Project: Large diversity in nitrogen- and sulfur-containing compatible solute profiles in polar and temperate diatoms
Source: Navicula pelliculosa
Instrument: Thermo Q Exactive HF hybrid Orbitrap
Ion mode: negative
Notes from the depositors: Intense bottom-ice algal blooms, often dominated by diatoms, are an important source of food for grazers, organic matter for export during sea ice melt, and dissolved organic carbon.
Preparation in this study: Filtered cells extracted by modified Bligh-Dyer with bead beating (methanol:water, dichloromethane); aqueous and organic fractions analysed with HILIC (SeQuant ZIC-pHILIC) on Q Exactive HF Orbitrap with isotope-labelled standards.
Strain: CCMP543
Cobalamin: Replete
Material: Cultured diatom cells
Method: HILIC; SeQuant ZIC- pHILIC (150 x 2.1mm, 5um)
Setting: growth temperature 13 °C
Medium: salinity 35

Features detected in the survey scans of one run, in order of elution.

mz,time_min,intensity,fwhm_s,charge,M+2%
112.003,0.08,6.6e5,3,-,-
185.083,0.08,6.0e5,7,-,-
121.027,0.08,5.9e5,3,-,-
115.920,0.08,5.8e5,3,-,-
165.041,0.08,5.8e5,3,-,-
141.019,0.08,4.3e5,5,-,-
60.982,0.08,4.2e5,5,-,-
73.016,0.08,2.2e5,5,-,-
228.070,0.08,1.6e5,4,-,-
87.019,0.10,5.9e5,4,-,-
101.023,0.10,5.8e5,5,-,-
93.033,0.10,4.8e5,6,-,-
132.899,0.10,4.4e5,3,-,-
124.003,0.10,4.4e5,3,-,-
111.008,0.10,4.2e5,4,-,-
146.024,0.10,3.8e5,4,-,-
123.008,0.10,3.7e5,5,-,-
99.008,0.10,3.3e5,4,-,-
98.955,0.10,2.9e5,5,-,-
89.023,0.10,2.7e5,4,-,-
138.019,0.10,2.3e5,4,-,-
139.003,0.10,2.0e5,6,-,-
113.023,0.10,1.9e5,4,-,-
127.003,0.10,1.6e5,7,-,-
95.013,0.10,1.6e5,5,-,-
139.998,0.10,1.5e5,6,-,-
172.007,0.10,1.4e5,5,-,-
129.018,0.10,1.3e5,9,-,-
125.023,0.10,1.2e5,5,-,-
224.038,0.10,1.0e5,4,-,-
142.998,0.10,6.8e4,5,-,-
99.044,0.10,6.5e4,5,-,-
116.933,0.15,3.6e5,104,-,-
209.949,0.15,3.2e5,5,-,-
60.869,0.16,4.7e5,23,-,-
61.115,0.16,4.3e5,4,-,-
214.080,0.16,2.2e5,6,-,-
61.005,0.16,2.0e5,8,-,-
201.906,0.16,1.3e5,8,-,-
114.935,0.18,6.4e5,141,-,-
171.067,0.18,3.6e5,8,-,-
157.051,0.18,2.3e5,8,-,-
311.169,0.18,1.8e5,36,-,-
100.985,0.19,1.6e5,17,-,-
129.091,0.19,9.4e4,8,-,-
195.905,0.19,9.2e4,5,-,-
60.957,0.21,2.9e5,28,-,-
227.504,0.21,2.3e5,12,-,-
65.997,0.24,3.8e5,5,-,-
60.978,0.24,2.0e5,23,-,-
118.040,0.27,2.8e5,17,-,-
107.024,0.27,1.8e5,9,-,-
138.066,0.27,1.8e5,4,-,-
61.005,0.30,2.7e5,19,-,-
74.993,0.30,1.5e5,19,-,-
94.029,0.30,1.0e5,10,-,-
60.947,0.32,4.2e5,40,-,-
61.036,0.32,3.2e5,21,-,-
205.159,0.34,6.3e5,455,-,-
210.059,0.34,5.7e5,18,-,-
141.001,0.34,2.9e5,8,-,-
92.049,0.34,2.7e5,29,-,-
283.637,0.34,1.5e5,39,-,-
195.905,0.34,1.3e5,4,-,-
213.074,0.35,3.6e5,11,-,-
101.060,0.35,2.2e5,37,-,-
325.185,0.35,1.8e5,15,-,-
297.153,0.35,8.3e4,10,-,-
164.035,0.37,2.2e5,16,-,-
60.974,0.37,1.6e5,7,-,-
118.932,0.40,1.1e5,8,-,-
91.021,0.41,2.1e5,51,-,-
74.024,0.41,1.9e5,10,-,-
117.091,0.41,1.1e5,7,-,-
82.040,0.43,5.3e5,14,-,-
92.024,0.43,4.5e5,12,-,-
138.066,0.43,1.6e5,7,-,-
97.040,0.43,1.0e5,11,-,-
194.905,0.45,6.9e5,70,-,-
214.080,0.45,3.8e5,16,-,-
64.000,0.45,1.4e5,11,-,-
227.496,0.46,2.1e5,19,-,-
100.985,0.46,1.8e5,10,-,-
206.163,0.48,1.4e5,33,-,-
131.035,0.49,7.0e5,6,-,-
105.045,0.49,6.0e5,4,-,-
171.067,0.49,6.0e5,6,-,-
145.051,0.49,5.9e5,6,-,-
133.051,0.49,5.6e5,3,-,-
157.051,0.49,5.4e5,4,-,-
150.066,0.49,3.8e5,4,-,-
163.062,0.49,3.4e5,7,-,-
147.067,0.49,3.3e5,13,-,-
138.910,0.51,1.7e5,54,-,-
195.905,0.51,1.5e5,28,-,-
100.003,0.53,1.1e5,10,-,-
60.869,0.54,4.9e5,4,-,-
101.023,0.56,1.1e5,12,-,-
227.489,0.64,2.0e5,9,-,-
209.949,0.64,1.1e5,13,-,-
60.869,0.65,4.5e5,9,-,-
61.027,0.65,2.9e5,26,-,-
239.140,0.67,1.0e5,9,-,-
214.080,0.68,2.8e5,37,-,-
117.928,0.70,6.8e5,34,-,-
65.013,0.73,6.3e5,6,-,-
124.051,0.73,1.7e5,8,-,-
101.023,0.75,8.3e4,5,-,-
325.185,0.76,1.6e5,62,-,-
61.115,0.78,5.8e5,37,-,-
60.869,0.78,5.3e5,18,-,-
199.170,0.78,1.9e5,52,-,-
109.941,0.78,1.2e5,10,-,-
60.979,0.82,2.4e5,18,-,-
61.004,0.84,2.3e5,20,-,-
227.479,0.84,1.9e5,21,-,-
107.024,0.84,1.3e5,16,-,-
60.966,0.85,6.8e5,8,-,-
60.978,0.85,1.5e5,12,-,-
339.905,0.88,2.3e5,28,-,-
60.957,0.90,2.9e5,9,-,-
61.003,0.93,3.8e5,6,-,-
61.011,0.95,1.8e5,16,-,-
227.202,0.95,1.5e5,47,-,-
146.965,0.98,4.2e5,27,-,-
109.941,0.98,1.3e5,6,-,-
115.039,0.98,1.0e5,9,-,-
64.000,0.99,1.5e5,12,-,-
100.985,0.99,1.5e5,70,-,-
61.027,1.01,2.8e5,15,-,-
101.023,1.01,8.9e4,6,-,-
68.013,1.04,7.0e5,5,-,-
111.055,1.04,6.6e5,5,-,-
121.051,1.04,6.6e5,9,-,-
81.045,1.04,6.5e5,4,-,-
148.051,1.04,6.4e5,5,-,-
150.066,1.04,6.4e5,5,-,-
131.035,1.04,6.4e5,4,-,-
186.078,1.04,5.8e5,5,-,-
82.029,1.04,5.6e5,4,-,-
123.055,1.04,5.5e5,15,-,-
157.051,1.04,5.5e5,6,-,-
171.067,1.04,5.4e5,5,-,-
95.024,1.04,5.2e5,4,-,-
110.035,1.04,5.1e5,5,-,-
134.035,1.04,5.1e5,6,-,-
122.035,1.04,4.9e5,11,-,-
138.066,1.04,4.6e5,6,-,-
124.051,1.04,4.5e5,7,-,-
118.040,1.04,4.4e5,5,-,-
173.083,1.04,3.2e5,11,-,-
108.056,1.04,3.1e5,7,-,-
60.957,1.04,2.3e5,6,-,-
129.091,1.04,1.2e5,10,-,-
227.474,1.07,1.9e5,11,-,-
61.115,1.09,4.2e5,12,-,-
227.469,1.09,1.7e5,12,-,-
164.035,1.09,1.4e5,19,-,-
72.992,1.12,1.3e5,10,-,-
213.074,1.13,2.5e5,10,-,-
60.974,1.13,1.6e5,7,-,-
61.017,1.18,5.3e5,6,-,-
107.043,1.18,3.1e5,10,-,-
147.067,1.18,2.4e5,6,-,-
198.078,1.18,1.3e5,6,-,-
239.140,1.19,1.3e5,40,-,-
102.055,1.21,2.0e5,47,-,-
109.941,1.21,1.5e5,12,-,-
61.017,1.25,4.9e5,16,-,-
61.009,1.25,1.7e5,22,-,-
146.024,1.25,1.0e5,16,-,-
61.115,1.27,5.0e5,10,-,-
84.008,1.30,1.9e5,19,-,-
138.910,1.30,9.7e4,14,-,-
92.024,1.32,6.0e5,6,-,-
68.013,1.32,5.9e5,7,-,-
82.029,1.32,5.1e5,4,-,-
136.051,1.32,4.8e5,4,-,-
150.066,1.32,2.8e5,4,-,-
99.019,1.32,2.5e5,6,-,-
114.019,1.32,2.4e5,6,-,-
118.040,1.32,2.0e5,6,-,-
277.145,1.33,8.6e4,10,-,-
227.467,1.37,2.0e5,14,-,-
61.027,1.38,3.0e5,23,-,-
60.869,1.41,2.9e5,6,-,-
167.057,1.44,1.1e5,33,-,-
60.957,1.46,2.6e5,11,-,-
87.008,1.47,1.1e5,17,-,-
60.974,1.49,1.8e5,32,-,-
65.013,1.51,6.6e5,4,-,-
92.024,1.51,3.9e5,4,-,-
136.051,1.51,2.8e5,6,-,-
68.013,1.51,2.8e5,7,-,-
130.040,1.51,2.2e5,8,-,-
60.979,1.52,2.3e5,15,-,-
71.013,1.52,2.2e5,80,-,-
283.638,1.54,1.3e5,9,-,-
206.163,1.54,1.1e5,25,-,-
61.017,1.57,3.2e5,5,-,-
